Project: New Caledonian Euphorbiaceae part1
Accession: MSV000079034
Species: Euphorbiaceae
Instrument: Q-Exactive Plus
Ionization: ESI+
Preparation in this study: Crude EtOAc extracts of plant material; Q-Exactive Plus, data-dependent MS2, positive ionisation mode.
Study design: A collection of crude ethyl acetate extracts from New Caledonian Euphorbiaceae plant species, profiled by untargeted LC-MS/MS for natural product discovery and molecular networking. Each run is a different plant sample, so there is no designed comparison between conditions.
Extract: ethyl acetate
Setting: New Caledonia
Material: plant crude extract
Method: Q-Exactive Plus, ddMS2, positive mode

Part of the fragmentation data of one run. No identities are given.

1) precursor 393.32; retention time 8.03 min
s, over 50%	69.071, 81.071, 83.087, 95.087, 98.098, 109.102, 157.102, 249.166, 291.213, 375.307
m, 15 to 50%	57.071, 107.087, 121.102, 123.118, 135.118, 145.102, 147.118, 149.134, 159.118, 163.149, 175.113, 175.150, 187.150, 197.134, 235.150, 251.181, 267.176, 311.120

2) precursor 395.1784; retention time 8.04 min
s, over 50%	98.097, 311.119
m, 15 to 50%	182.155
w, up to 15%	57.071, 69.071, 81.071, 95.087, 109.102, 145.102, 159.118, 312.122

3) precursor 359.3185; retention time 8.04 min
s, over 50%	57.071, 71.087, 85.102, 95.087
m, 15 to 50%	67.055, 69.071, 81.071, 83.087, 97.102, 109.102
w, up to 15%	55.055, 57.035, 105.071, 107.087, 111.118, 123.118

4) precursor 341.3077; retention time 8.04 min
s, over 50%	57.071, 71.087
m, 15 to 50%	57.035, 69.071, 81.071, 83.087, 85.102, 95.087, 109.102
w, up to 15%	55.055, 67.055, 89.061, 97.102, 123.118, 341.306

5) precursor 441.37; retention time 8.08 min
s, over 50%	81.071, 95.086, 109.102, 121.102
m, 15 to 50%	69.071, 83.086, 93.070, 105.071, 107.086, 119.086, 123.117, 133.101, 135.117, 137.133, 147.117, 149.133, 161.133, 163.148, 173.133, 175.149, 177.164, 187.149, 189.164, 191.180, 203.180, 204.183
w, up to 15%	64.058, 205.196

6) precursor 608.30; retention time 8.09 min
s, over 50%	547.272, 548.275, 608.296
m, 15 to 50%	460.225, 461.233
w, up to 15%	64.024, 81.071, 95.086, 447.217, 462.237, 473.234, 549.279

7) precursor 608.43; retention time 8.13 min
s, over 50%	177.055
m, 15 to 50%	145.028, 178.058
w, up to 15%	146.032

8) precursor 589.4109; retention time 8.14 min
s, over 50%	177.055
m, 15 to 50%	145.029, 178.058

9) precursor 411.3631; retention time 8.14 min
s, over 50%	69.071, 83.086, 95.086, 109.102, 163.148
m, 15 to 50%	55.055, 57.071, 81.070, 93.070, 97.102, 107.086, 119.086, 121.101, 123.117, 133.101, 135.117, 137.132, 147.117, 149.133, 159.117, 161.132, 175.148, 177.164, 187.148, 189.164, 203.179, 231.211, 393.353

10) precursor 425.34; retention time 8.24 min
s, over 50%	425.336
m, 15 to 50%	81.071, 95.086, 107.086, 109.102, 119.086, 121.101, 123.117, 133.101, 135.117, 147.117, 149.133, 191.180
w, up to 15%	57.070, 69.071, 83.086, 93.070, 97.101, 105.070, 122.105, 137.133, 161.132, 163.148, 175.147, 177.163, 189.164, 203.180, 406.355

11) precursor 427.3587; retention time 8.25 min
s, over 50%	81.070, 95.086, 107.086, 109.102, 121.101, 149.132, 161.133, 177.164
m, 15 to 50%	69.071, 83.086, 93.070, 97.102, 105.070, 119.086, 123.117, 133.101, 135.117, 137.133, 145.101, 147.117, 159.117, 163.148, 173.133, 175.148, 187.148, 189.164, 201.164, 245.227

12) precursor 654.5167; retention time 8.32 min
s, over 50%	311.296
w, up to 15%	89.061, 312.299

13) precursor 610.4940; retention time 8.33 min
s, over 50%	311.297
w, up to 15%	89.061, 312.300

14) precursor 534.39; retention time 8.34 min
s, over 50%	177.056
m, 15 to 50%	145.029, 178.059
w, up to 15%	146.033

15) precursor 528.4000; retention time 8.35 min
s, over 50%	528.399
w, up to 15%	63.925, 89.061, 243.122

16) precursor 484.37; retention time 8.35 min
s, over 50%	484.372
w, up to 15%	89.061, 95.086, 199.096

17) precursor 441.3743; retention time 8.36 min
s, over 50%	95.086, 107.086, 109.102, 121.101, 135.117, 203.180
m, 15 to 50%	69.071, 81.071, 93.070, 111.117, 119.086, 123.117, 133.101, 137.133, 147.117, 149.133, 161.133, 163.148, 175.148, 177.164, 187.148, 189.164, 191.180, 205.159, 215.180, 217.195, 221.190, 423.362

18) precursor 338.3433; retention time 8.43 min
s, over 50%	57.071, 69.071, 71.087, 83.087, 95.087, 97.102
m, 15 to 50%	55.055, 67.055, 81.071, 85.102, 93.071, 97.066, 100.077, 107.087, 109.102, 111.082, 111.118, 114.093, 121.102, 125.097, 128.108, 135.118, 149.134
w, up to 15%	86.061, 123.118, 125.133, 163.149, 338.343

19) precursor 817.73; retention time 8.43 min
s, over 50%	81.071, 95.087
m, 15 to 50%	67.055, 69.071, 93.071, 105.071, 107.087, 109.102, 119.087, 121.102, 133.102, 135.118, 147.118, 149.134, 161.134
w, up to 15%	64.058, 79.055, 82.074, 83.087, 91.055, 96.090, 122.106, 123.118, 131.087, 145.102, 159.118, 163.149, 173.134

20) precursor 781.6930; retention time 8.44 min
s, over 50%	81.071, 95.087, 107.087, 109.102, 121.102
m, 15 to 50%	67.055, 69.071, 93.071, 105.071, 119.087, 123.118, 133.102, 135.118, 145.103, 147.118, 149.134, 159.118, 161.134, 163.149, 173.134, 175.150, 189.165
w, up to 15%	55.055, 83.087, 137.134, 177.165, 187.150, 201.165

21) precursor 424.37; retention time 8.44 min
s, over 50%	95.087, 107.087, 109.102, 121.102
m, 15 to 50%	69.071, 81.071, 83.087, 93.071, 105.071, 111.118, 119.087, 123.118, 133.102, 135.118, 137.133, 147.118, 149.133, 159.118, 161.134, 163.149, 173.134, 175.149, 177.165, 189.165, 191.181, 201.165, 203.181, 217.196

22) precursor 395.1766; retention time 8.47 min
s, over 50%	98.097, 311.120
w, up to 15%	57.071, 95.086, 182.155, 312.122

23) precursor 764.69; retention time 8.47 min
s, over 50%	81.071, 95.087, 107.087, 109.102, 121.102, 189.092, 203.108
m, 15 to 50%	67.055, 69.071, 93.071, 105.071, 119.087, 123.118, 133.102, 135.118, 137.133, 145.102, 147.118, 149.134, 159.118, 161.133, 163.149, 173.134, 175.150, 189.165, 204.111
w, up to 15%	79.055, 83.087

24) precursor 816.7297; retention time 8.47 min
s, over 50%	81.071, 95.087
m, 15 to 50%	67.055, 69.071, 79.056, 93.071, 105.071, 107.087, 109.102, 119.087, 121.102, 123.118, 133.102, 135.118, 147.118, 149.134, 161.134
w, up to 15%	83.087, 91.055, 131.086, 137.134, 145.102, 159.118, 163.150, 173.134, 175.149, 187.150, 189.165

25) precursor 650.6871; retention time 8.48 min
s, over 50%	591.613
m, 15 to 50%	57.071, 71.087, 81.071, 95.087, 109.102, 123.118, 592.616
w, up to 15%	67.055, 69.071, 73.030, 83.087, 85.102, 97.102, 111.118, 137.134, 529.576

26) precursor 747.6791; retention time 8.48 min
s, over 50%	81.070, 95.086, 109.101, 121.101
m, 15 to 50%	69.070, 93.070, 105.070, 107.086, 119.085, 123.117, 133.101, 135.117, 147.117, 149.132, 159.116, 161.132, 163.148, 173.132, 175.148, 187.148
w, up to 15%	67.055, 83.086, 97.101, 137.132, 145.101, 189.163, 203.179, 215.179

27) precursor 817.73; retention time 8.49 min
s, over 50%	81.071, 95.087
m, 15 to 50%	67.055, 69.071, 79.055, 93.071, 105.071, 107.087, 109.102, 119.087, 121.102, 123.118, 133.102, 135.118, 147.118, 149.134, 161.134
w, up to 15%	82.074, 83.086, 91.055, 96.090, 110.105, 122.105, 145.102, 159.118, 163.149, 173.134, 189.165

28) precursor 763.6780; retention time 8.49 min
s, over 50%	81.071, 95.087, 203.108
m, 15 to 50%	67.055, 69.071, 93.071, 105.071, 107.087, 109.102, 119.087, 121.102, 123.118, 133.102, 135.118, 147.118, 149.134, 159.118, 161.134, 163.149, 175.149, 189.092, 204.112
w, up to 15%	83.087, 145.102, 173.134, 187.149, 189.165, 201.165

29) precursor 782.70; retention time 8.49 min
s, over 50%	81.071, 95.087, 107.087, 109.102, 121.102
m, 15 to 50%	67.055, 69.071, 79.055, 83.087, 93.071, 105.071, 119.087, 123.118, 133.102, 135.118, 147.118, 149.134, 159.118, 161.134, 163.149, 173.133, 189.165
w, up to 15%	55.055, 91.055, 137.134, 145.102, 175.149, 187.150

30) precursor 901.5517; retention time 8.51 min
s, over 50%	545.221
m, 15 to 50%	499.215, 501.232, 527.211, 529.226, 546.224, 573.216
w, up to 15%	69.071, 81.071, 95.086, 500.224, 517.227, 530.230, 555.205, 574.220, 605.242

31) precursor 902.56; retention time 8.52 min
s, over 50%	545.222, 546.225
m, 15 to 50%	499.216, 501.232, 527.211, 529.226, 573.217, 574.219
w, up to 15%	69.071, 81.071, 486.208, 487.212, 500.222, 502.236, 514.202, 517.226, 518.233, 528.214, 530.230, 547.231, 555.206, 575.224, 605.242, 606.247

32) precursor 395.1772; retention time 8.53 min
s, over 50%	98.097, 311.119
m, 15 to 50%	182.155
w, up to 15%	57.071, 81.071, 312.122

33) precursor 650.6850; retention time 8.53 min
s, over 50%	591.611
m, 15 to 50%	57.071, 71.087, 81.071, 95.086, 109.102, 123.118, 592.614
w, up to 15%	55.055, 67.055, 69.071, 73.029, 83.087, 85.102, 97.102, 111.118, 137.133, 529.574

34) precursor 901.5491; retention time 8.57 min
s, over 50%	545.220
m, 15 to 50%	499.214, 501.232, 529.225, 546.223, 573.215
w, up to 15%	69.071, 486.207, 500.216, 517.225, 527.210, 528.213, 555.204, 574.218, 605.241

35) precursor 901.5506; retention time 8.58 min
s, over 50%	545.219, 546.223
m, 15 to 50%	499.214, 501.231, 527.209, 529.224, 573.214, 574.217
w, up to 15%	69.071, 486.206, 500.220, 502.235, 517.224, 518.230, 528.212, 530.228, 547.228, 555.204, 605.240, 606.244

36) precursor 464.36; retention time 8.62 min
s, over 50%	258.159, 259.166
m, 15 to 50%	464.359
w, up to 15%	81.071, 132.055, 149.094, 159.078, 260.170

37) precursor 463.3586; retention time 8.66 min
s, over 50%	258.161, 259.168, 463.359
m, 15 to 50%	64.026
w, up to 15%	69.071, 95.087, 109.102, 203.108, 260.173

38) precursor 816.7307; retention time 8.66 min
s, over 50%	81.071, 95.087
m, 15 to 50%	67.055, 69.071, 79.055, 93.071, 105.071, 107.087, 109.102, 119.087, 121.102, 123.118, 133.102, 135.118, 147.118, 149.133
w, up to 15%	82.074, 83.087, 91.055, 95.050, 97.102, 145.102, 159.118, 161.134, 163.149, 173.134, 175.150, 189.165

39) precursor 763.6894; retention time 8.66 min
s, over 50%	203.108
m, 15 to 50%	81.071, 95.087, 107.087, 109.102, 121.102, 204.112
w, up to 15%	67.055, 69.071, 83.087, 93.071, 105.071, 119.087, 123.118, 133.102, 135.118, 145.102, 147.118, 149.134, 159.118, 161.134, 163.149, 173.134, 175.149, 187.150, 189.092, 189.165, 201.165

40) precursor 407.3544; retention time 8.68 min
s, over 50%	141.055
w, up to 15%	57.071, 67.055, 69.071, 71.087, 81.071, 83.087, 85.102, 95.050, 95.087, 97.102, 99.045, 123.045, 125.061

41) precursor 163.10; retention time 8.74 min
s, over 50%	54.035, 81.046, 122.072, 136.088, 163.099
w, up to 15%	63.962, 81.071, 93.071, 95.061, 97.077, 107.087, 113.965, 120.056, 121.064, 121.077, 121.102, 123.080, 135.105, 140.083

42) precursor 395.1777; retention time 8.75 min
s, over 50%	98.097, 311.117
m, 15 to 50%	182.154
w, up to 15%	57.071, 81.070, 95.086, 99.100, 312.120

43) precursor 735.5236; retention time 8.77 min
s, over 50%	147.043, 290.151
m, 15 to 50%	735.522
w, up to 15%	236.151, 291.155, 468.362, 717.512

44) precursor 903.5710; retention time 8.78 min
s, over 50%	501.231, 502.205, 529.226, 589.247, 607.257
m, 15 to 50%	475.208, 487.215, 503.207, 519.244, 530.228, 533.219, 547.236, 590.251, 608.261, 625.269
w, up to 15%	69.071, 81.071, 474.249, 476.218, 485.236, 492.250, 513.231, 531.243, 534.227, 548.243, 561.253, 575.231, 606.252

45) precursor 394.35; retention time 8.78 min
s, over 50%	98.097, 394.349
m, 15 to 50%	311.119
w, up to 15%	57.071, 81.071, 89.061, 95.086, 134.097, 182.155, 322.253, 323.260

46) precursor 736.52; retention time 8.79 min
s, over 50%	147.042, 290.149
m, 15 to 50%	291.153
w, up to 15%	64.010, 81.071, 95.086, 134.034, 147.117, 148.045, 468.358, 736.522

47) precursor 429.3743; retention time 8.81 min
s, over 50%	165.091
m, 15 to 50%	57.071, 69.071, 71.086, 163.112
w, up to 15%	55.055, 67.055, 81.070, 83.086, 85.102, 95.086, 97.101, 107.086, 109.101, 119.086, 123.117, 135.117, 149.096, 159.117, 164.083, 166.094, 175.112, 177.091, 191.106, 205.122, 219.139, 311.295

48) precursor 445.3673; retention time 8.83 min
s, over 50%	57.071, 69.070, 81.070, 83.086, 95.086, 137.060, 139.075, 177.091
m, 15 to 50%	55.055, 63.984, 63.987, 71.086, 85.102, 93.070, 97.102, 107.086, 109.101, 111.117, 121.101, 135.117, 149.097, 149.132, 151.075, 165.055, 165.091, 179.070, 189.127, 203.106

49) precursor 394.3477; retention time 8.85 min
s, over 50%	98.097, 311.117, 394.347
m, 15 to 50%	182.154
w, up to 15%	57.071, 81.070, 89.060, 95.086, 322.253, 323.260

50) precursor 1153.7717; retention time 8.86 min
s, over 50%	531.239, 559.234
m, 15 to 50%	485.234, 503.244, 515.244, 532.243, 591.261
w, up to 15%	81.070, 459.217, 486.197, 513.228, 516.249, 521.257, 541.224, 548.240, 549.251, 550.255, 560.237, 592.262, 609.270

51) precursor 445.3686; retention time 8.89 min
s, over 50%	69.070, 81.070, 83.086, 95.086, 139.075
m, 15 to 50%	55.055, 57.071, 71.086, 85.102, 93.070, 97.101, 107.086, 109.101, 111.117, 121.101, 123.117, 135.117, 149.133, 151.075, 163.148, 165.055, 165.091
w, up to 15%	67.055, 111.081, 137.059, 177.091, 179.070, 203.106
